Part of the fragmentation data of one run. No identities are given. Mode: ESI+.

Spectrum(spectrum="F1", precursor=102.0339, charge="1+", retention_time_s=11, peaks={56.9654: 17, 71.9524: 17, 74.0605: 5, 84.9600: 100, 97.0080: 6})

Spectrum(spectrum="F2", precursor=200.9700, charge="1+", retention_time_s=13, peaks={84.9599: 32, 102.9704: 5, 116.9884: 5, 134.9989: 23, 153.0096: 9, 162.9939: 25, 172.9782: 13, 190.9888: 100, 191.9897: 10, 200.9730: 21})

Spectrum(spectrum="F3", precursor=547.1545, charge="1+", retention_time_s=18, peaks={98.9753: 5, 158.9966: 8, 173.0125: 7, 177.0075: 4, 185.0123: 14, 191.0233: 4, 203.0230: 8, 221.0342: 5, 251.0436: 6, 293.0545: 69, 311.0650: 100, 312.0692: 4, 547.1556: 22})

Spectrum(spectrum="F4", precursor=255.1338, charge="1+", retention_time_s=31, peaks={55.0548: 5, 60.0562: 5, 69.0339: 11, 70.0655: 9, 81.0338: 11, 83.0494: 7, 85.0286: 7, 101.0599: 7, 111.0441: 7, 123.0917: 23, 129.0546: 11, 137.0711: 6, 138.0556: 5, 140.0822: 10, 150.0912: 8, 155.0819: 16, 195.1130: 25, 196.0972: 31, 209.1290: 14, 210.1236: 6, 238.1198: 6, 255.1324: 100})

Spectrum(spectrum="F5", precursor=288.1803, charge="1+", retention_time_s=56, peaks={138.0917: 40, 180.1022: 9, 216.1236: 100, 261.0551: 30, 279.0652: 10, 288.1801: 13})

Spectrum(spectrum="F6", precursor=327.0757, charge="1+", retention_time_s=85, peaks={50.0122: 5, 66.9790: 6, 70.0467: 6, 115.9720: 7, 134.0470: 22, 149.0711: 8, 180.8411: 7, 200.8037: 7, 247.1195: 100, 299.7340: 8})

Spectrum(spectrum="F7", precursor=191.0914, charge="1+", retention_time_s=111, peaks={131.0857: 5, 133.0651: 4, 146.0602: 26, 162.0551: 100, 163.0590: 28, 167.9777: 4})

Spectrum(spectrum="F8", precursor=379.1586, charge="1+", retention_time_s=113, peaks={66.9774: 6, 106.9876: 7, 139.0477: 14, 181.0694: 6, 204.0761: 15, 217.9661: 7, 220.8028: 6, 289.1150: 13, 319.1251: 56, 379.1592: 100})

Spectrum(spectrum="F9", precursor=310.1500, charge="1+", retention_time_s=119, peaks={59.8920: 6, 131.9231: 6, 146.0270: 66, 251.0727: 7, 310.1454: 100})

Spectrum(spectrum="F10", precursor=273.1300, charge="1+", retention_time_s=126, peaks={52.9267: 4, 140.1070: 5, 232.9298: 19, 250.9382: 6, 273.1313: 100})

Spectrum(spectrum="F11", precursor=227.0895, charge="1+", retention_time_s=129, peaks={64.9949: 5, 70.0656: 7, 86.0966: 12, 149.9940: 6, 203.9399: 7, 227.0897: 100})

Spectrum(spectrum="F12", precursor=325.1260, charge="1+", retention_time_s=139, peaks={84.0810: 4, 86.0969: 4, 141.0660: 4, 211.1058: 6, 285.2674: 4, 325.1263: 100})

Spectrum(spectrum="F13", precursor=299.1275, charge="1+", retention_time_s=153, peaks={123.0442: 100, 137.0603: 10, 149.0601: 25, 151.0747: 7, 163.0753: 12, 175.0755: 48, 189.0906: 8, 203.0222: 5, 282.1217: 6, 299.1265: 96})

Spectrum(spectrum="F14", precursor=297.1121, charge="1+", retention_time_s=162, peaks={70.0655: 4, 100.0755: 7, 123.0443: 71, 125.0963: 16, 141.0657: 4, 145.0646: 11, 149.0602: 34, 161.0598: 22, 187.0759: 31, 227.1056: 4, 232.9296: 14, 237.0906: 8, 250.9379: 4, 251.1061: 3, 255.1002: 9, 261.0894: 3, 261.1481: 3, 279.1017: 63, 279.1632: 4, 279.2085: 4, 280.1032: 4, 297.1107: 100})

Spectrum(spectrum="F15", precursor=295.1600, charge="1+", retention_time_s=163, peaks={194.1186: 5, 213.0438: 25, 231.0545: 89, 232.0589: 6, 249.0650: 43, 277.1437: 4, 295.1632: 100})

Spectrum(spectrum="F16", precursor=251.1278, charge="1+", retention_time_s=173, peaks={71.0495: 27, 91.0543: 10, 95.0855: 12, 105.0702: 12, 111.0443: 10, 119.0855: 11, 121.0645: 21, 123.0809: 24, 131.0856: 12, 145.1016: 24, 149.0965: 52, 150.1285: 23, 163.1129: 19, 169.1021: 10, 173.0966: 11, 187.1121: 24, 191.1071: 100, 193.0864: 91, 195.1154: 10, 205.1229: 35, 233.1175: 37, 251.1254: 58})

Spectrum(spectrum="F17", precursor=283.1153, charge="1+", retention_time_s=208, peaks={51.0011: 5, 67.0547: 7, 81.0702: 9, 83.0501: 5, 85.0649: 6, 95.0860: 10, 97.0650: 7, 109.0650: 5, 113.0587: 5, 121.1015: 7, 131.0856: 9, 137.0602: 6, 145.1012: 13, 157.1020: 6, 161.0972: 6, 181.1025: 8, 183.1185: 6, 195.1177: 8, 223.0786: 9, 225.1286: 6, 237.1646: 10, 283.1171: 100})

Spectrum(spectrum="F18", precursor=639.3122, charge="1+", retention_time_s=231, peaks={212.0660: 66, 224.0663: 88, 337.1520: 4, 345.1555: 100, 346.1572: 4, 389.1454: 61, 470.2397: 16, 514.2298: 43, 639.3148: 12})

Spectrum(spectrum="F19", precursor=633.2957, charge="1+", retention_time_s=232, peaks={93.9087: 5, 224.0605: 9, 383.1288: 100, 401.1399: 55, 508.2138: 45, 509.2177: 6, 633.3010: 22})

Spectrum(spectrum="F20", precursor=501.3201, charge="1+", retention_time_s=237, peaks={109.1013: 13, 133.1012: 8, 149.0953: 8, 159.1169: 8, 345.1447: 26, 411.2921: 10, 429.3020: 10, 501.3252: 100})

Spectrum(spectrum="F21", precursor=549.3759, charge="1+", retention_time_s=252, peaks={57.0578: 4, 93.0699: 5, 122.8823: 5, 142.9387: 18, 344.3305: 5, 549.3806: 100})

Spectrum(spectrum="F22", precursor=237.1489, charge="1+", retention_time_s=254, peaks={67.0547: 7, 71.0859: 12, 79.0546: 7, 81.0702: 16, 93.0700: 7, 95.0857: 20, 107.0495: 20, 107.0858: 16, 109.1015: 8, 121.0650: 20, 121.1013: 20, 135.0804: 24, 149.0963: 13, 151.1122: 15, 167.0707: 22, 173.1328: 12, 177.1277: 93, 181.0866: 17, 191.1430: 44, 195.1385: 17, 219.1382: 36, 237.1474: 100})

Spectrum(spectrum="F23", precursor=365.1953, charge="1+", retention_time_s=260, peaks={81.0702: 4, 83.0857: 4, 91.0543: 12, 107.0858: 4, 119.0856: 17, 121.0649: 4, 147.1177: 4, 149.0966: 4, 171.1172: 11, 173.1330: 4, 197.1342: 4, 215.1449: 4, 225.1645: 3, 255.1749: 6, 273.1853: 12, 283.1689: 15, 301.1800: 6, 302.1813: 4, 319.1898: 4, 329.1743: 6, 347.1868: 21, 365.1940: 100})

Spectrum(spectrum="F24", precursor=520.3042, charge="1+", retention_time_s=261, peaks={148.0043: 7, 330.2068: 18, 348.2176: 100, 349.2206: 10, 383.1486: 8, 456.3097: 24, 520.3079: 84})

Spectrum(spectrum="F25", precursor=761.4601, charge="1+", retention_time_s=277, peaks={337.1777: 38, 355.1887: 100, 356.1920: 8, 429.2620: 15})

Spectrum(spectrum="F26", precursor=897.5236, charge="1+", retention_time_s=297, peaks={80.9482: 100, 453.2581: 16, 489.2358: 55})

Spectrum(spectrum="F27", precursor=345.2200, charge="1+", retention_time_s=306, peaks={146.0603: 22, 147.0552: 22, 161.0714: 7, 205.0609: 7, 206.0700: 14, 219.0771: 11, 255.2113: 15, 273.2217: 7, 284.2011: 28, 285.1963: 100, 286.2010: 7, 313.1079: 10, 345.2164: 91})

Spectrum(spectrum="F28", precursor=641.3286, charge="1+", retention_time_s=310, peaks={212.0662: 37, 224.0664: 100, 225.0694: 5, 315.1682: 19, 337.1502: 63, 349.1505: 13})

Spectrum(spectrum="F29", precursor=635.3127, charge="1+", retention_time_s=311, peaks={140.0681: 4, 224.0609: 13, 242.0706: 4, 331.1350: 12, 349.1445: 100, 367.1555: 23, 385.1430: 5, 456.2206: 5, 462.3231: 17, 510.2281: 14})

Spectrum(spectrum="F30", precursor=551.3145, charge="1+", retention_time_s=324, peaks={55.0551: 5, 83.0857: 6, 105.9372: 7, 128.0273: 6, 140.0684: 27, 161.8053: 6, 185.0960: 8, 426.2276: 100, 427.2310: 7, 436.2494: 12})

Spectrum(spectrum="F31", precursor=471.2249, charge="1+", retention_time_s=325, peaks={80.9482: 51, 413.2672: 9, 435.2485: 100, 436.2529: 14, 447.2418: 7, 448.2470: 4, 465.2520: 4, 471.2232: 5})

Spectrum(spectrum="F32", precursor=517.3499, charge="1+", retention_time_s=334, peaks={57.8928: 3, 66.9852: 3, 88.0066: 3, 89.0600: 3, 109.1006: 4, 499.3403: 5, 517.3440: 100})

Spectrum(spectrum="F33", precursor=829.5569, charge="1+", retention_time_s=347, peaks={435.2490: 27, 436.2531: 33, 437.2634: 100, 438.2693: 15})

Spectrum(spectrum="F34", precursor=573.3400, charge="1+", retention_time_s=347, peaks={146.0578: 18, 148.0733: 23, 202.0841: 100, 203.0875: 5, 281.1635: 5, 315.1678: 59, 327.1674: 32, 573.3431: 8})

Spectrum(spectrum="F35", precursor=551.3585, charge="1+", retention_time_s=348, peaks={136.1123: 51, 180.1021: 100, 181.1050: 5, 259.1806: 43, 426.2773: 4})

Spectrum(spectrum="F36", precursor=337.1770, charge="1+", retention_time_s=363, peaks={336.2238: 1, 337.1776: 100, 337.2346: 11})

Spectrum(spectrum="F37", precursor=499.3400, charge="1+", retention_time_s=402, peaks={74.9799: 2, 90.9769: 4, 135.0143: 2, 158.9649: 3, 227.2374: 2, 246.9371: 2, 300.2871: 2, 329.2460: 4, 499.3428: 100})

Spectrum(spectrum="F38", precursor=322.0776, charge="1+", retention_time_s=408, peaks={281.0526: 10, 283.0312: 14, 299.0617: 100, 300.0624: 11})

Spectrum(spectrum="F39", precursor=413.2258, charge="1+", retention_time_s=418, peaks={81.0703: 5, 90.9769: 15, 345.1817: 28, 345.2387: 100, 346.2413: 7, 363.1920: 8})

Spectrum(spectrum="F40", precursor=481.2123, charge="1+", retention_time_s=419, peaks={90.9770: 26, 128.0234: 5, 345.1823: 28, 345.2383: 100, 413.1638: 5, 416.1743: 8})

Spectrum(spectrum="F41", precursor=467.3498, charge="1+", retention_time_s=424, peaks={55.0313: 3, 64.9780: 5, 70.0656: 32, 93.9834: 4, 135.8501: 4, 226.7682: 4, 262.9227: 6, 367.2624: 44, 467.3520: 100})

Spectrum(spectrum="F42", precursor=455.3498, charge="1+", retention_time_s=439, peaks={50.9492: 20, 85.0062: 24, 109.1008: 34, 131.0873: 28, 151.1570: 24, 192.2133: 23, 319.6719: 29, 355.2617: 100})

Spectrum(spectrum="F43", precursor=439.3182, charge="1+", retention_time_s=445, peaks={97.1018: 9, 107.0860: 8, 109.1009: 10, 127.1133: 6, 149.0970: 6, 187.1491: 15, 189.1633: 9, 190.0929: 7, 356.4196: 7, 373.9179: 8, 439.3163: 100})

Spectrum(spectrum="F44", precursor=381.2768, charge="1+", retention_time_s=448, peaks={229.1560: 9, 244.1871: 6, 278.3009: 7, 351.8382: 6, 369.1809: 7, 381.2770: 100})

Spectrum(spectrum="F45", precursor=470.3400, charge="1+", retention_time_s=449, peaks={114.9322: 3, 229.2396: 3, 321.2766: 32, 470.3348: 100})

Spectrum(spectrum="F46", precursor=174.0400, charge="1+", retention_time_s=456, peaks={118.9675: 62, 131.0860: 83, 132.0810: 61, 147.9400: 26, 151.9408: 100})

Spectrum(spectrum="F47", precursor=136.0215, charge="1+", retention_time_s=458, peaks={81.0704: 3, 93.0704: 5, 95.0860: 4, 107.0855: 8, 136.0217: 100})

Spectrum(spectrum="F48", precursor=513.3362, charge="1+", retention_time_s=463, peaks={52.9825: 4, 145.9629: 5, 164.0403: 5, 179.1046: 19, 239.1184: 4, 361.2187: 37, 362.2238: 7, 472.3468: 6, 513.3388: 100})

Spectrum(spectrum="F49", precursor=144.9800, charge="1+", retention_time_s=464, peaks={62.9295: 19, 103.9557: 10, 121.9663: 100, 144.9823: 5})

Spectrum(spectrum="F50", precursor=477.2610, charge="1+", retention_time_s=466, peaks={67.9003: 6, 92.9906: 5, 227.1141: 6, 294.9877: 7, 477.2620: 100})

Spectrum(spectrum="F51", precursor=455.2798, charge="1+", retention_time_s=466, peaks={95.0859: 10, 141.0733: 47, 180.2172: 8, 195.2335: 7, 197.0811: 100, 198.0868: 8, 327.3757: 8, 406.4856: 7})

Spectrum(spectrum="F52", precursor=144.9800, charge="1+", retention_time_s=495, peaks={62.9296: 19, 103.9557: 12, 121.9663: 100, 144.9824: 5})

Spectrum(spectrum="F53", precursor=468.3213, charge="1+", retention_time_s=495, peaks={63.9563: 3, 172.0494: 9, 319.2603: 21, 428.4894: 4, 468.3202: 100})

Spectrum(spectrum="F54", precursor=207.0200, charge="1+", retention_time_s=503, peaks={115.9643: 100, 116.9725: 4, 133.9749: 30, 156.9912: 6, 165.9917: 4, 184.0018: 11})

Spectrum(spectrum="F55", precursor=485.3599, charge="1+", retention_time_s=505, peaks={51.0444: 4, 61.9358: 3, 64.9779: 15, 78.8893: 3, 229.1274: 4, 253.9950: 4, 485.3597: 100})

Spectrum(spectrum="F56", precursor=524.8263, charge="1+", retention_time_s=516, peaks={79.0658: 7, 184.8889: 100, 252.8770: 82, 258.2599: 9, 320.8650: 27, 439.2823: 7})

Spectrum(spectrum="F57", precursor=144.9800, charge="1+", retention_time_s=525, peaks={62.9295: 19, 103.9557: 11, 121.9663: 100, 144.9823: 5})

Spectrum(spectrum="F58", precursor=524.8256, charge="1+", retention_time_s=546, peaks={73.1057: 5, 184.0835: 5, 184.8888: 100, 202.8270: 6, 252.8768: 61, 320.8649: 22})

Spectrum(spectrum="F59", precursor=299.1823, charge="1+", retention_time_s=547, peaks={62.0814: 6, 80.9484: 13, 90.9770: 18, 239.8284: 8, 299.1827: 100})

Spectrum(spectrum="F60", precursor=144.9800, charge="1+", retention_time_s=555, peaks={62.9295: 18, 103.9557: 12, 121.9663: 100, 144.9823: 5})

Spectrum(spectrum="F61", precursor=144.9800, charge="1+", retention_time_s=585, peaks={62.9296: 18, 103.9557: 11, 121.9663: 100, 144.9823: 6})

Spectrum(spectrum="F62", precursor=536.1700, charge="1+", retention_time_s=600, peaks={73.0472: 11, 91.0575: 21, 149.0452: 18, 167.0558: 49, 195.9712: 11, 223.0645: 5, 225.0432: 5, 239.0964: 9, 263.9583: 11, 281.0501: 10, 283.0304: 7, 299.0618: 100, 300.0626: 8, 331.9455: 6, 344.9772: 12, 359.0299: 7, 415.0384: 12})

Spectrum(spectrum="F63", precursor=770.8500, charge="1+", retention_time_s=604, peaks={90.9768: 56, 158.9639: 67, 191.2200: 9, 226.9524: 100, 304.7863: 8, 327.8306: 8, 362.9269: 11, 456.5593: 8})

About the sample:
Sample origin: Rattus norvegicus
Mass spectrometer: Q Exactive
Preparation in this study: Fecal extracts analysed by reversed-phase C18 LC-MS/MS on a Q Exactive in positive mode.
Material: feces
Treatment: prebiotic diet
Setting: chronic disruption of rhythms
Dataset: ONR Primary - Rat - fecal
Repository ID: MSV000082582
